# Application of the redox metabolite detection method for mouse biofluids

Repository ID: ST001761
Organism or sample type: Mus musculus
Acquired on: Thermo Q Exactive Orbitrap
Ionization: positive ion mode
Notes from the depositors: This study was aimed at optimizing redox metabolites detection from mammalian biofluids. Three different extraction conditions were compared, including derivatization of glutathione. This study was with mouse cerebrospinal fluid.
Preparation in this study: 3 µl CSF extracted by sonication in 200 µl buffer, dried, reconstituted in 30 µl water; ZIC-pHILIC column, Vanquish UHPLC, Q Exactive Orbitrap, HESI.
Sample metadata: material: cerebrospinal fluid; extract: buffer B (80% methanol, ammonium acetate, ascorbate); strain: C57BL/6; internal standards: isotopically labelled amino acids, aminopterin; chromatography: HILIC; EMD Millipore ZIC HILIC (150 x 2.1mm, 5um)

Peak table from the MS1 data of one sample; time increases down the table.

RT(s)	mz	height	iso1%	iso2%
1236	234.869	4.9e4	-	-
1236	242.910	2.3e4	-	-
1236	406.850	1.9e4	-	-
1236	550.217	1.8e4	-	-
1236	221.138	1.6e4	-	-
1236	240.096	1.6e4	-	-
1237	94.930	5.1e4	-	-
1237	328.873	2.6e4	-	-
1237	316.814	2.0e4	-	-
1237	448.363	2.0e4	-	-
1237	172.919	1.8e4	-	-
1237	237.169	1.7e4	-	-
1237	212.912	1.6e4	-	-
1237	126.128	1.6e4	-	-
1237	145.122	1.5e4	-	-
1237	404.777	1.5e4	-	-
1239	238.891	2.0e4	-	-
1239	376.837	2.0e4	-	-
1239	420.798	1.3e4	-	-
1240	121.065	1.5e4	-	-
1242	196.938	4.1e4	-	-
1242	620.435	1.6e4	-	-
1242	152.107	1.5e4	-	-
1242	374.062	1.3e4	-	-
1242	181.086	1.2e4	-	-
1243	150.128	2.2e4	-	-
1243	222.112	1.5e4	-	-
1243	179.091	1.4e4	-	-
1243	89.107	1.2e4	-	-
1245	124.076	1.7e4	-	-
1246	244.190	2.3e4	-	-
1246	179.128	1.5e4	-	-
1246	284.221	1.5e4	-	-
1248	382.843	1.7e4	-	-
1248	416.372	1.6e4	-	-
1249	137.071	1.9e4	-	-
1249	116.071	1.8e4	-	-
1251	197.117	1.3e4	-	-
1251	231.159	1.2e4	-	-
